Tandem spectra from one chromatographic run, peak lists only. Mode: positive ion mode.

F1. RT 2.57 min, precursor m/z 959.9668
  Peak m/z       Int.
=====================
   309.150       21.2
   355.012       19.3
   441.146       22.2
   531.156       19.3
   562.843       20.8
   575.935       21.7
   817.018       22.6
   949.982       32.5
   957.995       20.8
   959.966      100.0

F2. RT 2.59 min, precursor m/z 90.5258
  Peak m/z       Int.
=====================
    88.024      100.0
    90.523       49.6

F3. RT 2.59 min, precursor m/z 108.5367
  Peak m/z       Int.
=====================
    87.002       53.4
    96.448       47.4
    97.517       43.2
    98.514      100.0
    99.379       14.4

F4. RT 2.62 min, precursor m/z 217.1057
  Peak m/z       Int.
=====================
   109.103       35.2
   124.994       33.6
   147.078       40.6
   174.930       32.8
   182.099       39.8
   196.960       41.4
   212.018       32.8
   212.957       34.4
   213.091       45.3
   217.105      100.0

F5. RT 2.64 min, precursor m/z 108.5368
  Peak m/z       Int.
=====================
    87.005      100.0
    89.964       44.3
    98.014       11.3
   105.016       54.6

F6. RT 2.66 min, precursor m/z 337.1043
  Peak m/z       Int.
=====================
   114.860       16.3
   180.153       15.9
   194.942       13.7
   214.920       13.7
   234.969       12.2
   268.104       13.0
   284.110       16.3
   311.995       20.0
   335.193       12.2
   337.105      100.0

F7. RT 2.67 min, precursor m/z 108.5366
  Peak m/z       Int.
=====================
    90.951       26.6
    92.046      100.0
    96.009       82.3

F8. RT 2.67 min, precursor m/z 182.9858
  Peak m/z       Int.
=====================
    85.080       45.6
    97.971       37.7
   113.965       32.5
   128.053       33.5
   130.962       27.8
   141.956      100.0
   159.967       89.6
   160.972       24.6
   165.130       25.7
   177.982       24.1

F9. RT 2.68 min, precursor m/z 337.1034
  Peak m/z       Int.
=====================
   218.819        9.9
   257.256       12.3
   263.973       10.6
   273.900       12.8
   309.136       11.8
   314.003       11.1
   316.120       12.6
   331.212       10.1
   335.218       12.3
   337.107      100.0

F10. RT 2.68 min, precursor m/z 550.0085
  Peak m/z       Int.
=====================
   115.961       66.3
   140.992       30.2
   306.868       37.2
   429.771       36.0
   471.483       37.2
   494.971       32.0
   526.998      100.0
   528.999       40.1
   531.498       36.0
   531.993       34.3

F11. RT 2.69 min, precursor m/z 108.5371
  Peak m/z       Int.
=====================
    89.507       17.1
    89.692        5.7
    92.686       14.7
    96.009       16.3
    97.515       14.7
    98.511      100.0
    98.910       11.4

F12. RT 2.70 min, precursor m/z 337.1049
  Peak m/z       Int.
=====================
   190.068       19.2
   222.116       23.8
   250.220       23.0
   259.970       23.0
   297.020       20.4
   317.979       22.1
   329.698       22.1
   331.223       18.3
   335.346       31.5
   337.106      100.0

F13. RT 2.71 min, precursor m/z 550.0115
  Peak m/z       Int.
=====================
   194.038       39.9
   245.930       35.9
   247.924       60.1
   320.657       47.7
   352.842       34.0
   444.874       36.6
   518.988       36.6
   526.497       37.3
   526.986      100.0
   538.510       64.1

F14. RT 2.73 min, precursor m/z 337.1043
  Peak m/z       Int.
=====================
   115.039       18.4
   194.948       15.7
   227.167       17.4
   243.036       12.4
   256.756       14.6
   257.243       12.9
   265.040       17.7
   278.967       16.7
   308.954       11.9
   337.104      100.0

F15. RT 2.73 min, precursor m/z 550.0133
  Peak m/z       Int.
=====================
   115.960       43.2
   131.972       38.4
   134.013       33.0
   134.976       37.3
   165.017       37.3
   250.912       33.0
   391.928       32.4
   519.013       35.7
   526.992      100.0
   538.493       37.3

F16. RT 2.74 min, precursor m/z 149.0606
  Peak m/z       Int.
=====================
   112.957       40.7
   130.988       12.0
   132.901       38.0
   149.064      100.0

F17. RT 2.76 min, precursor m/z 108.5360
  Peak m/z       Int.
=====================
    96.009       14.7
    97.741       13.4
    98.511      100.0
   104.322       14.4

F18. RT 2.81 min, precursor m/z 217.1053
  Peak m/z       Int.
=====================
   118.881       28.7
   176.934       31.3
   217.106      100.0

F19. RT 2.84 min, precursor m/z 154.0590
  Peak m/z       Int.
=====================
    85.027       42.6
    94.044       29.6
   112.048       32.1
   113.939       34.6
   113.964       57.4
   127.037       25.9
   141.048       30.2
   154.058      100.0

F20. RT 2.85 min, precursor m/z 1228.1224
  Peak m/z       Int.
=====================
   169.046       22.2
   225.107       20.5
   238.079       53.1
   307.111      100.0
   307.145       20.5
   308.115       29.5
   311.268       19.8
   313.172       21.5
   367.213       19.4
   922.017       55.9

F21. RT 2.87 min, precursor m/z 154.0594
  Peak m/z       Int.
=====================
   107.034       11.1
   121.028       26.1
   121.045       13.7
   121.074       16.4
   123.013        9.7
   127.036       19.9
   141.055       24.3
   151.029       12.0
   152.034       11.6
   154.060      100.0

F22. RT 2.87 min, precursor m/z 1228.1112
  Peak m/z       Int.
=====================
   218.996       14.2
   220.070       16.3
   221.066       14.4
   238.076       34.4
   267.795       18.8
   307.110      100.0
   308.114       25.3
   753.844       13.5
   922.008       65.1
   923.027       16.3

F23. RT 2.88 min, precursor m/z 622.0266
  Peak m/z       Int.
=====================
   200.063       30.6
   259.073       25.4
   272.940       23.3
   289.948       25.9
   374.906       23.8
   455.927       32.6
   500.230       25.9
   524.123       24.9
   595.322       46.1
   622.034      100.0

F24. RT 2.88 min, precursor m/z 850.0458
  Peak m/z       Int.
=====================
   248.913       41.1
   274.976       25.2
   306.816       23.4
   359.943       38.3
   366.006       28.5
   470.043       26.2
   549.160       23.4
   693.983       23.4
   808.003      100.0
   850.038       43.9

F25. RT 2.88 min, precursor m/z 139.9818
  Peak m/z       Int.
=====================
    80.942       24.2
    82.026       22.9
    84.955       20.9
    97.027       28.7
   103.107        8.6
   107.034       20.9
   116.967       27.9
   121.043       23.8
   139.979      100.0

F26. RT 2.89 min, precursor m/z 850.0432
  Peak m/z       Int.
=====================
   241.977       50.4
   251.082       56.1
   565.010       46.3
   566.991       74.8
   622.066       45.5
   651.876       45.5
   752.911       44.7
   808.004       57.7
   809.005      100.0
   850.032       50.4

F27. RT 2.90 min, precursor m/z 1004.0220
  Peak m/z       Int.
=====================
    83.019       31.5
   421.005       31.5
   494.511       42.7
   521.151       28.0
   616.318       28.7
   669.032       34.3
   695.188       37.8
   735.989       27.3
   908.647       26.6
   943.990      100.0

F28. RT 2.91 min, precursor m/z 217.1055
  Peak m/z       Int.
=====================
   147.097       28.6
   160.987       27.4
   163.080       22.3
   165.005       23.4
   177.019       26.3
   177.980       25.7
   191.086       34.3
   193.972       26.9
   199.094       24.6
   217.104      100.0

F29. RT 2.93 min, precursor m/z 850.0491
  Peak m/z       Int.
=====================
   125.034       45.0
   216.953       40.3
   236.963       38.9
   354.970       44.3
   535.899       38.9
   675.977       47.0
   753.610       38.3
   807.994      100.0
   809.004       50.3
   850.040       51.7

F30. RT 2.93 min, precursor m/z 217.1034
  Peak m/z       Int.
=====================
   105.075       43.0
   126.953       29.7
   153.115       29.1
   156.101       32.0
   158.980       23.8
   174.933       30.2
   181.118       39.0
   187.926       40.1
   201.158       23.8
   217.106      100.0

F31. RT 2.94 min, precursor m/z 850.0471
  Peak m/z       Int.
=====================
   344.029       36.8
   359.931       31.0
   479.207       31.0
   586.951       31.6
   587.962       32.7
   638.340       33.9
   759.050       31.6
   760.770       35.1
   807.996      100.0
   850.058       45.6

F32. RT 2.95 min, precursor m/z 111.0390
  Peak m/z       Int.
=====================
    87.007       87.6
    97.031      100.0
    99.015       88.9
   100.028       90.1
   108.023       81.5

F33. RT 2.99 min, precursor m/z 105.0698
  Peak m/z       Int.
=====================
    79.064       13.3
   105.069      100.0

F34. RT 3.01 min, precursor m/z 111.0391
  Peak m/z       Int.
=====================
    79.016       95.9
    87.003       45.9
    97.029      100.0
    98.022       95.9
    99.011       98.6
    99.117       40.6
   100.014       78.4
   109.038       75.7

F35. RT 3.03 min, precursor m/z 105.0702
  Peak m/z       Int.
=====================
   103.047       16.6
   105.070      100.0

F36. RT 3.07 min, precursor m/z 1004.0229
  Peak m/z       Int.
=====================
   397.156       32.9
   471.842       31.7
   602.825       34.2
   728.023       29.9
   729.730       27.4
   747.961       37.8
   799.317       32.9
   842.886       28.1
   944.001      100.0
   945.022       36.0

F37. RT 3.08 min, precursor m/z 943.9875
  Peak m/z       Int.
=====================
   253.026       19.6
   354.195       14.5
   400.371       20.3
   409.882       18.8
   421.119       15.9
   797.474       16.7
   821.922       16.7
   863.943       18.5
   911.964       18.5
   943.986      100.0

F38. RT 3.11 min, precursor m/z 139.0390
  Peak m/z       Int.
=====================
    97.945       25.4
    97.963       20.4
    97.989       28.2
    98.957       17.7
   102.970       33.2
   112.980       23.2
   116.967       39.2
   121.029      100.0
   121.970       27.6
   139.037       73.5

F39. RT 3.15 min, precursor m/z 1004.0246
  Peak m/z       Int.
=====================
    82.027       27.6
   143.122       24.4
   185.113       29.8
   456.042       24.4
   594.541       32.4
   740.466       26.2
   743.027       22.7
   926.477       36.0
   939.435       22.7
   943.991      100.0

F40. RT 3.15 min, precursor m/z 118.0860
  Peak m/z       Int.
=====================
   108.905       20.8
   118.085      100.0

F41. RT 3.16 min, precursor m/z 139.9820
  Peak m/z       Int.
=====================
    82.029       39.9
   116.965      100.0
   121.065       46.1
   139.982       98.6

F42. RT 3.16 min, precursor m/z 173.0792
  Peak m/z       Int.
=====================
   102.972       46.1
   131.927       44.3
   132.006       17.4
   132.972       40.0
   149.941      100.0
   150.016       48.7
   167.947       29.6
   169.905       13.0
   173.082       81.7

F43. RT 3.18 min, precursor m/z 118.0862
  Peak m/z       Int.
=====================
   100.022       11.2
   118.086      100.0

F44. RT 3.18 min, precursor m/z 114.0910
  Peak m/z       Int.
=====================
    90.949       24.9
   114.090      100.0

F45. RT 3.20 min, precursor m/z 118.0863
  Peak m/z       Int.
=====================
   107.516       23.1
   118.086      100.0

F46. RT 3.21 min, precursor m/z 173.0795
  Peak m/z       Int.
=====================
    95.088       36.9
    97.992       25.1
   130.967       27.9
   132.004       59.8
   143.074       40.2
   145.074       36.3
   149.939       25.1
   150.004       38.0
   173.077      100.0

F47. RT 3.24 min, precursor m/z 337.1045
  Peak m/z       Int.
=====================
   168.104       18.7
   172.948       16.5
   175.006       25.2
   238.038       19.0
   273.091       17.1
   277.107       17.7
   297.246       17.4
   301.021       19.4
   319.256       16.1
   337.106      100.0

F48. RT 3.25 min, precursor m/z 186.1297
  Peak m/z       Int.
=====================
    99.056       55.8
   125.992       38.9
   130.997       59.3
   139.116       45.1
   144.002       59.3
   151.109       48.7
   162.010      100.0
   163.009       41.6
   163.116       56.7
   170.063       77.9

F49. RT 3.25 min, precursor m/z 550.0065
  Peak m/z       Int.
=====================
   116.960       49.6
   207.942       44.9
   386.461       59.0
   519.505       44.9
   526.992       97.7
   527.498      100.0
   531.500       91.4
   532.498       48.8
   537.004       43.3
   548.387       46.5

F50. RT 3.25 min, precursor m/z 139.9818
  Peak m/z       Int.
=====================
   113.966       45.7
   116.966       48.0
   119.033       55.9
   121.970       18.9
   134.112       48.8
   137.019       53.6
   139.982      100.0

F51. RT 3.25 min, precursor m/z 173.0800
  Peak m/z       Int.
=====================
   105.038      100.0
   111.082       73.5
   115.075       67.7
   129.095       70.6
   131.933       66.2
   132.002       70.6
   132.933       83.8
   141.928       91.2
   149.909       86.8
   155.111       80.9

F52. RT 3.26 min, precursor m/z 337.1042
  Peak m/z       Int.
=====================
    89.057       15.5
   119.145       11.3
   144.060       11.5
   151.012        9.6
   283.259        9.1
   294.900       11.3
   295.183       12.5
   308.982        8.4
   320.287       16.0
   337.104      100.0

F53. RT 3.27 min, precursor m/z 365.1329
  Peak m/z       Int.
=====================
    80.947       48.1
   197.074       43.0
   205.037       40.7
   230.982       38.5
   249.155       41.5
   266.930       43.0
   307.143       45.9
   317.206       62.2
   363.178       66.7
   365.138      100.0

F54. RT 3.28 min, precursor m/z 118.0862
  Peak m/z       Int.
=====================
   108.036       10.1
   118.086      100.0

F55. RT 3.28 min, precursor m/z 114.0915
  Peak m/z       Int.
=====================
    94.266        9.4
   114.090      100.0

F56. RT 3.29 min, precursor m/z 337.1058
  Peak m/z       Int.
=====================
   235.051       19.4
   245.924       17.7
   257.100       21.1
   294.043       20.7
   302.884       22.4
   320.291       17.7
   335.182       17.7
   335.233       19.8
   337.106      100.0

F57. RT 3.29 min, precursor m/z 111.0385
  Peak m/z       Int.
=====================
    90.009       97.4
    99.017      100.0
   108.903       17.9

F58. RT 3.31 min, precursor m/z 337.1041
  Peak m/z       Int.
=====================
   161.992       14.3
   183.031       12.9
   239.953        5.2
   250.906       18.5
   263.127       17.1
   296.291       15.0
   319.287       20.6
   332.222        4.2
   335.258       14.7
   337.105      100.0

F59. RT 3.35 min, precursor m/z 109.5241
  Peak m/z       Int.
=====================
    77.998       61.7
    81.999       71.3
    87.004      100.0
    99.014       55.3

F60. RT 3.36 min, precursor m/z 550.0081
  Peak m/z       Int.
=====================
   115.958       64.0
   133.967       92.1
   309.136       58.8
   374.129       65.8
   519.011       71.9
   526.992      100.0
   527.490       89.5
   531.510       70.2
   532.159       53.5
   540.519       80.7

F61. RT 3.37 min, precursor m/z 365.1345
  Peak m/z       Int.
=====================
   183.154       53.0
   231.121       38.4
   272.132       37.1
   276.115       36.4
   277.100       37.1
   301.211       29.8
   322.033       30.5
   336.895       36.4
   338.916       40.4
   365.139      100.0

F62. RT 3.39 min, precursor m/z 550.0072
  Peak m/z       Int.
=====================
   115.959      100.0
   194.947       57.0
   341.927       52.6
   395.972       63.1
   453.951       47.4
   470.871       54.4
   486.038       50.9
   526.991       71.9
   528.008       72.8
   528.995       45.6

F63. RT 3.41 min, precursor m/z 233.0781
  Peak m/z       Int.
=====================
   112.948       14.0
   167.954        4.8
   175.027       10.4
   191.001       10.6
   193.136       12.9
   233.079      100.0

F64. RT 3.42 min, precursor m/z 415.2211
  Peak m/z       Int.
=====================
   199.074       17.7
   209.113       20.4
   233.078      100.0
   249.136       20.0
   269.117       23.8
   283.146       28.1
   291.000       24.6
   367.103       20.8
   381.238       18.1
   400.073       18.8

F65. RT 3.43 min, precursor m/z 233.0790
  Peak m/z       Int.
=====================
   149.093       12.8
   186.929        8.6
   190.965        5.8
   192.968        8.2
   205.014        6.0
   207.060        7.0
   210.014       12.3
   210.960       10.7
   212.007        3.7
   233.081      100.0

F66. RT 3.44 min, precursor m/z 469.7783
  Peak m/z       Int.
=====================
   133.087       64.5
   155.097       64.5
   177.106       61.9
   190.052       57.9
   252.075       73.7
   276.164      100.0
   283.172       92.1
   331.223       75.0
   354.229       59.2
   357.138       84.2

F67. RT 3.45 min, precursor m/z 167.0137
  Peak m/z       Int.
=====================
    84.958       53.6
   105.028       41.1
   125.984      100.0
   139.039       47.3
   144.003       42.0
   149.100       35.7
   149.939       35.7
   151.092       58.9
   162.008       68.8

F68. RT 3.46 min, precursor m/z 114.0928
  Peak m/z       Int.
=====================
    81.765        3.2
   114.093      100.0

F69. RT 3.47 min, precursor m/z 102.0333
  Peak m/z       Int.
=====================
    79.017       80.1
    87.926       34.3
    88.023      100.0
    97.027       51.4
    98.026       39.8
    99.937       29.8
   100.032       28.7

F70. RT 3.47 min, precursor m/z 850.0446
  Peak m/z       Int.
=====================
   152.857       24.3
   299.919       23.5
   372.988       24.3
   409.006       29.2
   452.944       23.5
   698.910       23.5
   715.026       27.6
   807.998      100.0
   808.205       24.3
   850.044       45.3

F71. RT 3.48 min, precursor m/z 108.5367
  Peak m/z       Int.
=====================
    87.005       39.3
    90.901       33.6
    98.513      100.0

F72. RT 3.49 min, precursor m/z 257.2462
  Peak m/z       Int.
=====================
    95.090       30.3
   103.074       48.2
   164.066       53.6
   175.108       43.8
   184.170       42.8
   199.094       34.8
   212.940       42.8
   215.179       37.5
   239.147       50.0
   257.250      100.0

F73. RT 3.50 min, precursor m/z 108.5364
  Peak m/z       Int.
=====================
    79.604       35.4
    86.005        8.1
    87.005       22.9
    96.009       30.1
    97.511        8.5
    98.513      100.0
    99.514       30.5

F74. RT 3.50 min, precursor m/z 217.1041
  Peak m/z       Int.
=====================
   105.037       47.0
   115.075       34.1
   148.135        4.5
   174.956       28.0
   174.983       34.1
   198.158       41.7
   215.083       37.9
   217.106      100.0

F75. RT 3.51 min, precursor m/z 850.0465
  Peak m/z       Int.
=====================
   229.031       48.8
   233.156       31.4
   374.960       38.4
   490.223       34.3
   502.777       33.7
   584.964       29.1
   743.727       41.3
   808.006      100.0
   809.008       33.1
   850.054       45.3

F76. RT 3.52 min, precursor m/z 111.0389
  Peak m/z       Int.
=====================
    79.016       35.9
    87.002       32.8
    88.020       59.4
    90.951       14.1
    96.013      100.0
    97.027       44.5
    98.016       50.8
    99.013       25.8
    99.038       10.2
   106.033       59.4

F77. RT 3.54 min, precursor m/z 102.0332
  Peak m/z       Int.
=====================
    79.020       49.3
    84.959       26.4
    88.020      100.0
    97.009       39.3
    97.027       47.9

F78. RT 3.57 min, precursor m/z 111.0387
  Peak m/z       Int.
=====================
    79.017       60.2
    87.005      100.0
    88.024       44.7
    92.029       50.4
    97.028       61.0
    99.020       63.4
   100.111       32.5
   108.860       37.4

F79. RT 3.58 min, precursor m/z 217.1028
  Peak m/z       Int.
=====================
    99.052       47.6
   105.032       40.3
   129.072       52.4
   148.019       39.5
   167.074       43.6
   176.929       25.8
   190.971       41.1
   193.938       33.1
   215.022       32.3
   217.102      100.0

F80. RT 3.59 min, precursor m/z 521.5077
  Peak m/z       Int.
=====================
   189.047       33.6
   199.015       46.2
   261.123       41.2
   417.070       37.0
   435.083       34.4
   451.485       42.8
   468.820       37.0
   498.491      100.0
   507.495       52.9
   508.005       35.3

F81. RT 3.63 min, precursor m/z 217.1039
  Peak m/z       Int.
=====================
    97.992       50.3
   159.975       43.2
   172.151       36.0
   176.081       37.4
   176.971       36.0
   183.097       31.7
   195.028       31.7
   209.079       30.9
   214.899       36.7
   217.103      100.0

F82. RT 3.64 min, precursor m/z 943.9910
  Peak m/z       Int.
=====================
   293.863       22.7
   314.867       20.4
   333.793       18.6
   385.793       19.0
   454.918       23.0
   499.999       20.8
   641.961       21.2
   875.593       23.0
   940.984       27.1
   943.990      100.0

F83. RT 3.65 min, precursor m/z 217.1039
  Peak m/z       Int.
=====================
   174.954       15.3
   193.972       21.2
   194.141       28.1
   194.951       16.8
   195.056       17.5
   198.018       13.9
   199.131       17.5
   213.003       25.9
   215.136       21.2
   217.104      100.0

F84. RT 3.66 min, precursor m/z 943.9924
  Peak m/z       Int.
=====================
   273.055       11.7
   440.862       12.0
   517.237        9.9
   649.858       12.0
   678.967        9.0
   747.304       12.2
   763.614        9.0
   862.478       20.3
   931.519       14.7
   943.992      100.0

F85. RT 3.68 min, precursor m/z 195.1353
  Peak m/z       Int.
=====================
   107.011       24.2
   107.069       26.9
   115.996        9.3
   135.046       17.2
   136.085       14.1
   139.042       25.6
   162.089       33.0
   165.161       30.0
   171.115       28.2
   195.136      100.0

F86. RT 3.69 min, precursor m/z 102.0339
  Peak m/z       Int.
=====================
    79.019       43.9
    88.024      100.0
    91.025       25.8
    91.106        9.1
    97.029       56.1
   100.026       34.1

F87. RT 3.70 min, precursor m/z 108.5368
  Peak m/z       Int.
=====================
    89.517       21.1
    98.512      100.0
    99.177        4.8
   100.348       18.8

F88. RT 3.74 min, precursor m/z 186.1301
  Peak m/z       Int.
=====================
    89.042       52.6
   105.032       54.4
   143.996       45.6
   145.105       40.4
   147.080       61.4
   163.115       86.9
   164.112       43.0
   167.036       49.1
   181.123      100.0
   186.133       40.4

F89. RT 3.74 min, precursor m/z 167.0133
  Peak m/z       Int.
=====================
    81.074       86.2
   114.024      100.0
   131.993       56.2
   135.050       95.0
   138.077       53.8
   142.979       82.5
   143.996       56.2
   147.079       97.5
   151.034       48.8
   162.010       38.7

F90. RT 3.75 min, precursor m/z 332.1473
  Peak m/z       Int.
=====================
    99.127       45.9
   105.044       43.1
   149.060      100.0
   150.068       67.0
   158.960       48.6
   161.005       41.3
   184.916       43.1
   196.137       46.8
   208.117       49.5
   222.042       54.2

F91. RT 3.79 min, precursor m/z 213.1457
  Peak m/z       Int.
=====================
   130.011       46.1
   152.103       38.3
   177.117       34.7
   183.119       48.9
   191.147       44.7
   192.127       42.6
   195.020       34.7
   195.120       33.3
   207.091       39.7
   213.146      100.0

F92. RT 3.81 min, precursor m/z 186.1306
  Peak m/z       Int.
=====================
    89.046       44.4
   106.035       41.4
   123.077       33.3
   145.109       48.1
   157.997       38.3
   158.993       35.2
   163.112      100.0
   165.076       45.7
   165.109       39.5
   181.130       38.9

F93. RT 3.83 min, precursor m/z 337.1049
  Peak m/z       Int.
=====================
   173.121        7.9
   229.100       16.7
   231.057       26.6
   236.923       12.3
   245.189       11.9
   274.937       13.1
   275.834        7.1
   314.141       15.1
   314.186       16.7
   337.104      100.0

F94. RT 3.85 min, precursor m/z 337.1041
  Peak m/z       Int.
=====================
   137.093       25.9
   181.089       25.9
   201.045       30.9
   208.926       31.5
   231.850       30.3
   259.134       25.3
   308.113       26.4
   314.084       29.2
   335.215       32.0
   337.104      100.0

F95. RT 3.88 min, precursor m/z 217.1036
  Peak m/z       Int.
=====================
   129.067       17.3
   153.090       21.0
   157.086       19.9
   158.044       19.6
   159.081       22.9
   161.131       29.9
   171.982       17.3
   194.945       45.4
   195.053       18.1
   217.104      100.0

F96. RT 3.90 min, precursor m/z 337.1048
  Peak m/z       Int.
=====================
   194.984       18.5
   208.091       17.7
   216.131       20.4
   217.088       18.5
   233.229       18.5
   271.140       14.0
   279.023       13.6
   281.099       17.7
   287.889       17.7
   337.107      100.0

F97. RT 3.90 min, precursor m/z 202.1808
  Peak m/z       Int.
=====================
    90.056       52.7
   103.025       22.5
   109.101       17.8
   143.996       16.2
   159.972       18.4
   162.999       16.8
   163.029       23.2
   177.985       18.4
   185.126       18.4
   202.182      100.0

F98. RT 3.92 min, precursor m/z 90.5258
  Peak m/z       Int.
=====================
    79.018      100.0
    79.517       62.4
    88.024       76.8
    90.525       43.2

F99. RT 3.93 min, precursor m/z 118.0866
  Peak m/z       Int.
=====================
    82.011        9.6
   118.087      100.0

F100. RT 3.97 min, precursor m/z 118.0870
  Peak m/z       Int.
=====================
   117.054       25.1
   117.821       14.1
   118.086      100.0

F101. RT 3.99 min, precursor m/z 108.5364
  Peak m/z       Int.
=====================
    76.995       16.7
    77.999      100.0
    86.079       57.6
    87.006       87.9
    96.010      100.0
    97.025       66.7
    99.001       37.9
    99.015       22.7
    99.960       71.2

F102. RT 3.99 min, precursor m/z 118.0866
  Peak m/z       Int.
=====================
   116.966       28.3
   117.108       32.5
   118.087      100.0
   118.145        5.8

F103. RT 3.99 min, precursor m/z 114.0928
  Peak m/z       Int.
=====================
    82.532       14.6
   114.092      100.0

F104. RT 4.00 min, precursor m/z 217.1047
  Peak m/z       Int.
=====================
   158.004       42.6
   194.945       32.4
   217.107      100.0

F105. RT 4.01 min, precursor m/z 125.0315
  Peak m/z       Int.
=====================
    93.957      100.0
    97.062       50.8
   101.932       53.9
   102.024       66.7

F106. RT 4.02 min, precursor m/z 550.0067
  Peak m/z       Int.
=====================
   115.961       20.6
   291.109       21.1
   386.805       24.7
   485.311       26.0
   522.041       22.4
   526.992      100.0
   527.478       24.2
   527.510       40.8
   528.008       42.2
   531.497       58.3

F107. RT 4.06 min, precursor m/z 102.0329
  Peak m/z       Int.
=====================
    84.963       17.2
    88.022      100.0
    91.030       45.7
   100.030       31.2

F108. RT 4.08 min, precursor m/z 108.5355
  Peak m/z       Int.
=====================
    77.018       67.9
    87.006      100.0
    95.032       85.7
    96.007       33.3

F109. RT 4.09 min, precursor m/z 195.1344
  Peak m/z       Int.
=====================
    89.059       31.2
   129.945       31.2
   155.136       35.2
   172.982       39.1
   173.948       37.5
   176.897       39.8
   176.953       28.9
   181.014       47.7
   195.133      100.0

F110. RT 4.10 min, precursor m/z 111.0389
  Peak m/z       Int.
=====================
    79.016       57.0
    87.003       61.1
    88.008       59.5
    88.024       93.4
    93.044       38.0
    97.027       46.3
    98.024       39.7
    99.013      100.0
   111.043       44.6

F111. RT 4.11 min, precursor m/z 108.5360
  Peak m/z       Int.
=====================
    88.023       44.8
    89.504       50.8
    90.951       60.4
    98.512      100.0

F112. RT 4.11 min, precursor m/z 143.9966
  Peak m/z       Int.
=====================
   104.005       91.1
   111.036       61.2
   113.016      100.0
   113.963       65.7
   114.964       70.2
   121.966       59.7
   122.018       74.6
   125.963       95.5
   125.983       80.6
   128.089       58.2

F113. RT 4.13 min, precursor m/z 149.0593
  Peak m/z       Int.
=====================
    87.044       58.1
   130.009       24.3
   132.009       48.0
   149.059      100.0

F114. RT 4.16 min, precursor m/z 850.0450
  Peak m/z       Int.
=====================
   175.986       42.4
   200.953       38.2
   233.077       43.8
   261.081       38.9
   299.929       37.5
   401.259       36.8
   465.812       36.8
   521.160       36.1
   809.016       40.3
   850.040      100.0

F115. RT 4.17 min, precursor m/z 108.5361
  Peak m/z       Int.
=====================
    87.006      100.0
    92.130       53.4
    96.009       39.2
    98.011       47.3

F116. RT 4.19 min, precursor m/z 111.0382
  Peak m/z       Int.
=====================
    87.003       57.4
    88.028       75.2
    90.007       48.5
    96.012      100.0
    96.058       12.9
    98.852       18.8
    99.017       44.6

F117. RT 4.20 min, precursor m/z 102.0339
  Peak m/z       Int.
=====================
    79.018       39.3
    84.959       18.4
    88.023      100.0
    91.026       39.9
    97.026       53.4

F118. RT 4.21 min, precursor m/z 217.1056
  Peak m/z       Int.
=====================
   160.993       36.4
   171.138       31.4
   175.936       29.8
   190.057        5.0
   194.984       24.8
   217.103      100.0

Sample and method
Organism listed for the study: Homo sapiens
MS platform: maXis
Preparation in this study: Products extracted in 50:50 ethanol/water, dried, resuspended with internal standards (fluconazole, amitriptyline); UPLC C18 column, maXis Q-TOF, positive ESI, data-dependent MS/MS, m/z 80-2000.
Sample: method: UPLC-Q-TOF maXis positive mode; material: personal beauty product
Dataset: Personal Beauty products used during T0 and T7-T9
